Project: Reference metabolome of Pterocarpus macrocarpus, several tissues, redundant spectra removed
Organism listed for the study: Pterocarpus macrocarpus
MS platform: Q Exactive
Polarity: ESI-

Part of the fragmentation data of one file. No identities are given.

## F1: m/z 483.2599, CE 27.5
m/e | 59.014 | 293.214
relative abundance | 100 | 1

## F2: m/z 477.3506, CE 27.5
m/e | 61.988 | 201.958 | 431.861 | 64.035 | 108.063 | 245.800
relative abundance | 100 | 98 | 87 | 75 | 73 | 72

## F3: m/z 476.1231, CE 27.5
m/e | 185.028 | 347.080 | 170.004 | 171.012 | 168.997 | 141.002 | 332.057 | 348.084 | 186.031 | 183.012 | 476.121 | 151.994 | 167.018 | 59.014 | 153.002 | 135.045 | 214.030 | 314.070
relative abundance | 100 | 84 | 75 | 26 | 10 | 9 | 9 | 7 | 5 | 4 | 4 | 4 | 3 | 3 | 3 | 2 | 2 | 2

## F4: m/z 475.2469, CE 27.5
m/e | 277.217 | 78.959 | 59.014 | 278.220 | 152.996 | 395.143 | 153.999 | 171.006 | 91.026 | 250.934 | 50.078
relative abundance | 100 | 68 | 29 | 11 | 10 | 10 | 10 | 10 | 9 | 9 | 8

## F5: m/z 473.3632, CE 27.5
m/e | 473.363 | 61.988
relative abundance | 100 | 2

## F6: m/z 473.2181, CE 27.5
m/e | 59.014 | 179.035 | 149.009 | 61.988 | 135.045 | 60.017
relative abundance | 100 | 3 | 3 | 2 | 2 | 1

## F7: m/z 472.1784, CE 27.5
m/e | 61.988 | 152.996 | 305.249 | 135.045 | 59.014 | 78.959 | 57.016 | 194.965 | 438.006 | 252.828 | 323.011 | 96.960
relative abundance | 100 | 3 | 3 | 2 | 2 | 1 | 1 | 1 | 1 | 1 | 1 | 1

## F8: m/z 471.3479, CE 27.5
m/e | 471.348 | 69.324
relative abundance | 100 | 2

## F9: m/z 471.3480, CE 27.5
m/e | 471.348 | 69.313 | 83.050 | 315.269
relative abundance | 100 | 2 | 2 | 1

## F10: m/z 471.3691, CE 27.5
m/e | 335.332 | 397.332 | 471.364 | 379.321 | 398.335 | 336.335 | 413.307 | 380.328 | 59.014 | 71.014 | 397.387 | 61.996 | 68.028 | 465.034 | 143.843 | 74.886
relative abundance | 100 | 97 | 76 | 44 | 15 | 12 | 7 | 6 | 4 | 3 | 3 | 2 | 2 | 2 | 2 | 2

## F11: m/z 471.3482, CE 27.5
m/e | 471.348 | 423.328
relative abundance | 100 | 1

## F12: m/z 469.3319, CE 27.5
m/e | 469.332 | 61.988 | 83.050 | 160.842 | 238.783 | 260.204 | 380.396 | 441.296 | 76.085 | 208.929
relative abundance | 100 | 4 | 2 | 2 | 1 | 1 | 1 | 1 | 1 | 1

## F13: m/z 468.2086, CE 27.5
m/e | 61.988 | 195.066 | 165.019 | 59.014 | 180.043 | 225.077 | 71.014 | 179.035 | 89.025 | 421.150 | 137.025 | 70.056 | 101.024 | 113.025 | 148.053 | 221.082 | 163.077 | 361.129
relative abundance | 100 | 15 | 10 | 8 | 7 | 5 | 2 | 2 | 2 | 2 | 2 | 1 | 1 | 1 | 1 | 1 | 1 | 1

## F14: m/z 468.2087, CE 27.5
m/e | 61.988 | 59.014 | 89.025 | 71.014
relative abundance | 100 | 3 | 1 | 1

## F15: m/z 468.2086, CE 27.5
m/e | 61.988 | 59.014 | 71.014 | 179.071 | 195.068
relative abundance | 100 | 2 | 1 | 1 | 1

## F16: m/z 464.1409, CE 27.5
m/e | 61.988 | 284.113 | 59.014 | 374.146 | 161.048
relative abundance | 100 | 3 | 2 | 1 | 1

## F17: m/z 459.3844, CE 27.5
m/e | 459.384
relative abundance | 100

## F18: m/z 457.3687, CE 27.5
m/e | 457.369 | 439.358
relative abundance | 100 | 3

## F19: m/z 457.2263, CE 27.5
m/e | 115.921 | 116.921 | 116.929 | 99.926 | 172.955 | 457.226 | 100.934 | 132.924
relative abundance | 100 | 6 | 5 | 5 | 5 | 4 | 4 | 1

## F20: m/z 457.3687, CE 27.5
m/e | 457.369 | 427.357 | 428.360 | 369.278 | 277.218 | 59.014 | 245.798 | 267.058 | 407.143
relative abundance | 100 | 15 | 2 | 1 | 1 | 1 | 1 | 1 | 1

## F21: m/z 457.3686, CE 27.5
m/e | 457.369 | 69.474 | 69.478
relative abundance | 100 | 2 | 1

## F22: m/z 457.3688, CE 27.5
m/e | 457.369 | 263.201
relative abundance | 100 | 1

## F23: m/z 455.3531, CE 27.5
m/e | 455.353 | 59.014 | 70.066
relative abundance | 100 | 2 | 1

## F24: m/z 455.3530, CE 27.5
m/e | 455.353
relative abundance | 100

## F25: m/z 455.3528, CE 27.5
m/e | 455.353
relative abundance | 100

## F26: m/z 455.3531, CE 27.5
m/e | 455.353 | 222.779
relative abundance | 100 | 1

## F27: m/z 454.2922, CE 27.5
m/e | 61.988 | 59.014 | 171.102
relative abundance | 100 | 2 | 1

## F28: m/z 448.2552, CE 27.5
m/e | 152.996 | 78.959 | 61.988 | 59.014 | 96.970 | 171.006 | 178.027 | 156.894 | 116.929 | 87.008 | 154.000 | 99.926 | 138.114 | 437.148 | 128.989 | 211.134
relative abundance | 100 | 60 | 41 | 13 | 6 | 5 | 4 | 3 | 3 | 3 | 3 | 2 | 2 | 2 | 2 | 2

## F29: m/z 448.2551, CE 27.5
m/e | 152.996 | 78.959 | 61.988 | 59.014 | 96.970 | 171.006 | 134.037 | 178.027 | 96.960 | 153.999 | 177.019 | 317.139 | 133.030 | 162.110 | 97.944 | 116.929 | 98.863 | 60.962
relative abundance | 100 | 61 | 37 | 14 | 6 | 4 | 3 | 3 | 3 | 3 | 2 | 2 | 2 | 2 | 2 | 2 | 2 | 2

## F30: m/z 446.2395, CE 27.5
m/e | 78.959 | 152.996 | 149.001 | 59.014 | 61.988 | 96.970 | 431.103 | 171.006 | 179.012 | 312.226 | 205.159 | 211.134 | 60.017 | 158.925 | 71.014 | 116.929 | 417.125 | 147.983
relative abundance | 100 | 62 | 27 | 26 | 21 | 8 | 4 | 3 | 3 | 3 | 2 | 2 | 2 | 2 | 2 | 2 | 2 | 1

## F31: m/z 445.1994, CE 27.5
m/e | 59.014 | 355.169 | 385.177 | 149.001 | 61.988 | 78.959 | 445.200 | 356.172 | 177.034 | 96.960 | 111.045 | 205.161 | 71.014 | 74.900 | 342.917
relative abundance | 100 | 20 | 14 | 7 | 4 | 4 | 3 | 3 | 3 | 2 | 2 | 2 | 2 | 1 | 1

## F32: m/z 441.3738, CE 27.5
m/e | 441.374
relative abundance | 100

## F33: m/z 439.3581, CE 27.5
m/e | 439.358
relative abundance | 100

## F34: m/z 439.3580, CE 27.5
m/e | 439.358 | 421.348 | 70.181 | 405.317
relative abundance | 100 | 2 | 1 | 1

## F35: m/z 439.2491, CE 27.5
m/e | 121.030 | 439.247 | 249.149 | 122.033 | 61.988 | 71.927 | 236.761
relative abundance | 100 | 17 | 15 | 5 | 4 | 3 | 2

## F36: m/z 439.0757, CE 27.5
m/e | 96.960 | 96.970 | 78.959 | 79.957 | 103.920 | 87.925 | 112.988 | 120.013
relative abundance | 100 | 35 | 17 | 2 | 1 | 1 | 1 | 1

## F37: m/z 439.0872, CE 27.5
m/e | 96.970 | 78.959 | 96.960 | 79.957
relative abundance | 100 | 50 | 42 | 1

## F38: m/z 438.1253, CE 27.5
m/e | 61.988 | 96.970 | 96.960 | 78.959 | 59.014
relative abundance | 100 | 4 | 2 | 2 | 2

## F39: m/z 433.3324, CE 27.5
m/e | 433.332 | 152.996 | 78.959 | 96.970 | 70.059 | 171.005 | 415.321 | 59.013 | 150.979 | 153.999
relative abundance | 100 | 30 | 19 | 2 | 1 | 1 | 1 | 1 | 1 | 1

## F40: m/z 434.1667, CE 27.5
m/e | 61.988 | 59.014 | 112.988 | 87.009 | 71.014 | 135.045 | 139.076 | 199.098 | 101.024 | 198.121
relative abundance | 100 | 10 | 5 | 5 | 3 | 3 | 2 | 2 | 1 | 1

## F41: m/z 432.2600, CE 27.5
m/e | 145.029 | 59.014 | 146.033 | 61.988 | 119.050 | 163.040 | 120.053 | 117.035 | 78.959 | 286.210 | 164.043 | 118.039 | 152.996 | 317.666 | 338.222
relative abundance | 100 | 62 | 62 | 46 | 38 | 22 | 16 | 13 | 12 | 11 | 10 | 9 | 8 | 7 | 6

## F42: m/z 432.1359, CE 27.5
m/e | 61.988
relative abundance | 100

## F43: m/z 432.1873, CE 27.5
m/e | 194.082 | 61.988 | 163.040 | 119.050 | 86.025 | 195.086 | 93.035 | 181.051 | 68.996 | 164.043 | 109.029 | 148.077 | 298.098 | 203.097 | 232.790 | 68.989
relative abundance | 100 | 53 | 22 | 13 | 9 | 5 | 4 | 3 | 2 | 2 | 2 | 2 | 1 | 1 | 1 | 1

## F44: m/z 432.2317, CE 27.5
m/e | 59.014 | 60.017 | 71.014 | 116.928 | 135.045 | 61.018 | 101.025 | 89.024 | 228.169 | 113.025 | 145.030 | 194.082 | 227.166 | 73.030 | 390.221 | 85.030 | 87.009 | 161.046
relative abundance | 100 | 11 | 4 | 3 | 2 | 2 | 2 | 2 | 2 | 2 | 1 | 1 | 1 | 1 | 1 | 1 | 1 | 1

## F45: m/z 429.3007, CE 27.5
m/e | 429.301 | 59.014 | 317.248 | 61.989 | 134.095 | 359.917 | 67.020
relative abundance | 100 | 2 | 2 | 1 | 1 | 1 | 1

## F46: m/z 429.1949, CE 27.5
m/e | 115.921 | 116.929 | 116.921 | 99.926 | 172.955 | 429.195 | 100.934 | 132.924 | 381.174
relative abundance | 100 | 7 | 6 | 5 | 5 | 4 | 4 | 1 | 1

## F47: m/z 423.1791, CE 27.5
m/e | 291.087 | 149.009 | 59.014 | 87.009 | 247.098 | 423.178 | 165.056 | 138.056 | 203.071 | 71.014 | 145.029 | 364.401 | 221.032 | 57.903 | 169.799 | 89.024
relative abundance | 100 | 93 | 88 | 72 | 66 | 62 | 51 | 48 | 44 | 35 | 33 | 32 | 29 | 27 | 27 | 26

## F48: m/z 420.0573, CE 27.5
m/e | 61.988 | 159.045 | 109.030 | 269.082 | 147.045 | 59.014 | 135.046 | 179.035 | 289.109
relative abundance | 100 | 8 | 6 | 3 | 3 | 2 | 1 | 1 | 1

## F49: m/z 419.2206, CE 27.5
m/e | 61.988 | 59.014 | 161.025 | 222.038 | 412.035 | 182.161 | 96.960 | 88.100
relative abundance | 100 | 24 | 15 | 13 | 13 | 12 | 11 | 10

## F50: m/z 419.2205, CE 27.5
m/e | 59.014 | 61.988 | 80.966 | 145.030 | 280.121
relative abundance | 100 | 83 | 62 | 50 | 48

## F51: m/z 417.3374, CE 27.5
m/e | 417.337
relative abundance | 100

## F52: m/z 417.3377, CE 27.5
m/e | 417.337 | 59.014
relative abundance | 100 | 1

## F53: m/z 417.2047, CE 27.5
m/e | 59.014 | 70.064 | 61.988 | 108.863 | 217.850 | 287.728 | 186.193
relative abundance | 100 | 83 | 35 | 22 | 22 | 22 | 22

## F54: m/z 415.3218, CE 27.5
m/e | 415.322 | 279.233
relative abundance | 100 | 1

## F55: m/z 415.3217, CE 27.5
m/e | 415.322
relative abundance | 100

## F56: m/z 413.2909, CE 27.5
m/e | 59.014 | 70.375 | 61.371 | 136.405 | 264.695 | 103.942 | 124.406
relative abundance | 100 | 10 | 3 | 3 | 3 | 2 | 2

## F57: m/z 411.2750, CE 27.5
m/e | 59.014 | 71.387 | 380.028 | 376.468 | 65.655 | 63.301 | 61.103 | 128.481 | 85.369
relative abundance | 100 | 5 | 3 | 3 | 2 | 2 | 2 | 2 | 2

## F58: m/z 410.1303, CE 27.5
m/e | 61.988 | 59.014 | 96.960 | 101.024 | 73.029 | 149.061 | 71.014 | 149.009 | 87.009 | 276.095 | 89.024 | 179.035 | 135.045 | 134.038 | 79.957 | 278.100 | 133.030 | 107.050
relative abundance | 100 | 20 | 10 | 4 | 3 | 3 | 3 | 2 | 2 | 2 | 2 | 2 | 2 | 2 | 1 | 1 | 1 | 1

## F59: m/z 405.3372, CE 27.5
m/e | 405.337
relative abundance | 100

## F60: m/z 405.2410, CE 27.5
m/e | 61.988 | 152.996 | 59.014 | 96.960 | 221.106 | 73.883 | 156.065
relative abundance | 100 | 78 | 67 | 54 | 33 | 33 | 28
